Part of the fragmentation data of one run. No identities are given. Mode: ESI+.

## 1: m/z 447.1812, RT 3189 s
strong (>30%): 217.0863 391.1180 447.1812
medium (5-30%): 69.0707 121.0651 147.0442 175.0757 175.1119 189.0913 199.0756 215.0706 243.0655 363.1224 376.0945 379.1178 392.1217
weak (<5%): 175.0393 335.1278

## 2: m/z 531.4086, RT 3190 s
strong (>30%): 105.0010
medium (5-30%): 57.0708 69.0707 71.0863 73.0292 85.1019 97.1018
weak (<5%): 83.0863

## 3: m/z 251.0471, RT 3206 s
strong (>30%): 149.0236 251.0471
medium (5-30%): 59.0500 74.0973 98.9848 177.0548
weak (<5%): 123.0808 152.0472 153.0702 233.0365

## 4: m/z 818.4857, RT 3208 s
strong (>30%): 391.1180 447.1812
medium (5-30%): 448.1845
weak (<5%): 379.1176

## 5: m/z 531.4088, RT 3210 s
strong (>30%): 105.0010
medium (5-30%): 57.0708 69.0707 71.0863 73.0292 77.0063 85.1019 97.1017

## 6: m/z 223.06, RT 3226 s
strong (>30%): 149.0235
medium (5-30%): 113.9641 141.9588 177.0548
weak (<5%): 150.0269

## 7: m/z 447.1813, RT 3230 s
strong (>30%): 217.0862 391.1179 447.1812
medium (5-30%): 69.0707 147.0442 175.0757 175.1119 189.0913 199.0757 215.0705 243.0656 376.0943 379.1178 392.1214
weak (<5%): 121.0652

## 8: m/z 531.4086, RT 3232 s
strong (>30%): 105.0009
medium (5-30%): 57.0707 69.0707 71.0863 73.0292 85.1018
weak (<5%): 77.0063 97.1017

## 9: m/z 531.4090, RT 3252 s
strong (>30%): 105.0011
medium (5-30%): 57.0708 69.0707 71.0864 73.0292 85.1019
weak (<5%): 77.0063 97.1018

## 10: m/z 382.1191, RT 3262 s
strong (>30%): 105.0340 134.0602 249.0660 382.1187
medium (5-30%): 250.0693 364.1078
weak (<5%): 338.1284

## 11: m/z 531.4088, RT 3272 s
strong (>30%): 105.0010
medium (5-30%): 57.0708 71.0863 73.0292 77.0063 85.1019 97.1018
weak (<5%): 69.0706

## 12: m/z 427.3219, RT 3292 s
strong (>30%): 69.0707 267.1746
medium (5-30%): 83.0862 135.1172 173.0963 191.1069 268.1779 285.1853 321.2213 391.3000 409.3110
weak (<5%): 81.0706 95.0862 107.0861 109.1016 213.1278

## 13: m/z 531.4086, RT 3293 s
strong (>30%): 105.0010
medium (5-30%): 57.0708 69.0707 71.0863 73.0292 85.1019
weak (<5%): 77.0063 97.1018

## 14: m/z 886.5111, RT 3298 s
strong (>30%): 173.0964 191.1069 323.1277
medium (5-30%): 69.0707 155.0859 184.0737 251.1801 271.0966 275.0703 305.1175 317.1172 349.1435 363.1236 375.3036 377.3204
weak (<5%): 376.3117

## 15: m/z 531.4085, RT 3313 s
strong (>30%): 105.0010
medium (5-30%): 57.0708 69.0707 71.0863 73.0292 77.0063 85.1019 97.1018

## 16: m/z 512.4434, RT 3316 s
strong (>30%): 72.0816 86.0971 308.2951 336.2896
medium (5-30%): 132.1022 309.2983 354.3002
weak (<5%): 55.0551 237.2214

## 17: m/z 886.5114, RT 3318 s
strong (>30%): 173.0963 191.1069 323.1277
medium (5-30%): 155.0858 251.1796 295.0969 305.1172 335.1278 363.1223 375.3050 377.3203
weak (<5%): 69.0707 317.1168 324.1310 376.3103

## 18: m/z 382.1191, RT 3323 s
strong (>30%): 105.0340 134.0603 249.0661
medium (5-30%): 250.0698 364.1079 382.1189
weak (<5%): 106.0373 338.1286

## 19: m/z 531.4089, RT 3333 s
strong (>30%): 105.0011
medium (5-30%): 57.0708 69.0707 71.0864 73.0292 77.0063 85.1019
weak (<5%): 97.1019

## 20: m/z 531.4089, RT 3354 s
strong (>30%): 105.0010
medium (5-30%): 57.0708 69.0707 71.0863 73.0292 85.1019 97.1018
weak (<5%): 77.0063

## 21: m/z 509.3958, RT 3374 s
strong (>30%): 72.0816 86.0972 332.2950 350.3055
medium (5-30%): 69.0707 132.1023 186.1492 206.1544 208.1700 219.2112 231.1709 234.1855 279.2324 333.2984 351.3088 378.3008
weak (<5%): 261.2222

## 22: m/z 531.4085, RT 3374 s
strong (>30%): 105.0010
medium (5-30%): 57.0708 71.0863 73.0292 77.0064 85.1019 97.1018
weak (<5%): 69.0707 418.2943

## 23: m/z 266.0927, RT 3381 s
strong (>30%): 249.0660 266.0925
medium (5-30%): 225.0660 250.0701

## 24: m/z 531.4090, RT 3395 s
strong (>30%): 105.0011
medium (5-30%): 57.0708 69.0708 71.0864 73.0293 77.0064 85.1019 97.1019

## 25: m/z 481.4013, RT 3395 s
strong (>30%): 72.0817
medium (5-30%): 86.0972 132.1024 322.3109 350.3065 355.2247
weak (<5%): 55.0552 356.2280

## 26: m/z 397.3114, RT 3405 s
strong (>30%): 95.0861 105.0340 337.2888
medium (5-30%): 81.0706 105.0705 109.1017 119.0859 121.1015 123.1172 133.1014 135.1171 145.1013 147.1169 159.1171 161.1327 189.1640 201.1640 215.1796 227.1798 241.1953 243.2105 249.0663 253.1954 255.2111 257.2264 281.2264 338.2923 355.2994

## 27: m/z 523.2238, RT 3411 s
strong (>30%): 69.0707 184.1123 341.0918 343.1076 355.1075 369.0871 381.0874 381.1599 399.0980 409.1554
medium (5-30%): 130.0653 158.0603 170.0602 224.1071 313.0971 327.1129 337.0970 342.0970 353.0920 363.1492 367.1074 371.1025 391.1444 393.1600 398.0907 410.1595 421.1555 437.1505

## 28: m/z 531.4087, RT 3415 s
strong (>30%): 105.0010
medium (5-30%): 57.0708 69.0707 71.0863 73.0292 77.0063 85.1019

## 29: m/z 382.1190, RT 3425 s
strong (>30%): 105.0340 134.0603 249.0661
medium (5-30%): 250.0696 364.1082 382.1188
weak (<5%): 338.1287

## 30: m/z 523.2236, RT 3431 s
strong (>30%): 69.0707 72.0816 327.1128 341.0920 355.1074 369.0871 381.0875 381.1601 399.0983 409.1553
medium (5-30%): 130.0656 158.0603 170.0603 184.1125 224.1074 313.0976 325.0968 337.0973 342.0971 343.1077 353.0921 363.1489 367.1081 391.1443 393.1603 408.1476 421.1553 437.1507

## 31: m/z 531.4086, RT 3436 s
strong (>30%): 105.0011
medium (5-30%): 57.0708 69.0707 71.0864 73.0292 77.0064 85.1019
weak (<5%): 97.1018

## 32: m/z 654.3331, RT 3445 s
strong (>30%): 525.1808 581.2433
medium (5-30%): 337.0235 393.0866 469.1191 526.1849 582.2464 637.3061
weak (<5%): 57.0708 239.0468

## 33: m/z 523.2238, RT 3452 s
strong (>30%): 69.0707 72.0816 184.1124 341.0919 355.1076 369.0870 381.0873 381.1599 399.0981 409.1552
medium (5-30%): 158.0603 170.0602 224.1072 234.0918 313.0974 327.1125 337.0972 342.0960 343.1077 353.0920 367.1075 371.1029 391.1445 393.1597 408.1472 410.1595 421.1555 437.1508

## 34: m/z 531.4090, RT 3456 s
strong (>30%): 105.0010
medium (5-30%): 57.0708 69.0707 71.0864 73.0292 77.0064 85.1019
weak (<5%): 97.1018

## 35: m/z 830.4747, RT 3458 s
strong (>30%): 184.0737 581.2437
medium (5-30%): 59.0501 86.0972 101.0967 177.1488 525.1813 582.2472 637.3059
weak (<5%): 393.0870

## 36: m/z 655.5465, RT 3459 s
strong (>30%): 525.1810 526.1844 581.2434 582.2467
medium (5-30%): 147.1171 337.0236 338.0271 375.3048 393.0869 394.0903 469.1191 470.1223 527.1873 583.2495 638.3096
weak (<5%): 57.0708 69.0707 239.0472 393.3158

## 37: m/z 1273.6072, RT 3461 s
strong (>30%): 525.1809 581.2433
medium (5-30%): 337.0234 393.0869 469.1192 526.1847 582.2466 637.3063

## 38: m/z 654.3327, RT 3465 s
strong (>30%): 525.1808 581.2432
medium (5-30%): 337.0236 393.0868 469.1187 526.1846 582.2467 637.3065

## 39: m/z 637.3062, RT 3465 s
strong (>30%): 337.0234 393.0865 469.1184 525.1808 581.2430
medium (5-30%): 57.0708 83.0499 147.1169 239.0471 295.1095 526.1841 582.2464
weak (<5%): 338.0272 394.0911

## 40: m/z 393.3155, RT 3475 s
strong (>30%): 249.1641 375.3047
medium (5-30%): 69.0707 83.0863 157.1015 225.1641 250.1719 251.1799 267.1746 376.3082 393.3157
weak (<5%): 109.1017 209.1329 223.1484

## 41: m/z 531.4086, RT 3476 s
strong (>30%): 105.0010
medium (5-30%): 57.0708 69.0707 71.0863 73.0292 77.0063 85.1019 97.1018

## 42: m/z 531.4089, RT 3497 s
strong (>30%): 105.0010
medium (5-30%): 57.0708 69.0707 71.0863 73.0292 77.0063 85.1019
weak (<5%): 97.1017

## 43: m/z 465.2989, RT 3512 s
strong (>30%): 210.0763 225.0660
medium (5-30%): 95.0862 109.1016 123.1172 277.2530 348.3258 447.2881
weak (<5%): 69.0707 90.0555 97.0654 144.1021 259.2424 429.2781

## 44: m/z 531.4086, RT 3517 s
strong (>30%): 105.0010
medium (5-30%): 57.0708 69.0707 71.0863 73.0292 77.0063 85.1019
weak (<5%): 97.1017

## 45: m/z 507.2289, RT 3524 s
strong (>30%): 371.1026 447.2878 448.2911
medium (5-30%): 69.0707 86.0971 327.1127 343.1077 355.1075 370.0957 372.1062 382.0960 383.1028 429.2776 430.2813 438.1584 439.1649
weak (<5%): 384.1057 421.1556 451.1656

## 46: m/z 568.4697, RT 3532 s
strong (>30%): 72.0816 364.3211
medium (5-30%): 74.0972 86.0971 132.1023 186.1494 346.3103 365.3248 392.3161 410.3282
weak (<5%): 104.1074

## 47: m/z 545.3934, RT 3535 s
strong (>30%): 432.3097 545.3932
medium (5-30%): 433.3130
weak (<5%): 386.3035

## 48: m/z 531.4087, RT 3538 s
strong (>30%): 105.0011
medium (5-30%): 57.0708 69.0707 71.0864 73.0293 77.0064 85.1019 97.1018

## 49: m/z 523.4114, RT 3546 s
strong (>30%): 72.0816 86.0971 364.3210
medium (5-30%): 69.0707 132.1022 186.1492 293.2478 346.3105 365.3248 392.3167
weak (<5%): 196.1335 219.2111

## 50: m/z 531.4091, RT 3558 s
strong (>30%): 105.0011
medium (5-30%): 57.0708 69.0707 71.0864 73.0292 77.0064 85.1019 97.1018

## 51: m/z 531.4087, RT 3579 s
strong (>30%): 105.0010
medium (5-30%): 57.0708 69.0707 71.0863 73.0292 77.0063 85.1019
weak (<5%): 97.1018

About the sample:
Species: Aspergillus terreus
Mass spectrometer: Q Exactive
Study: FAC-MS A terreus
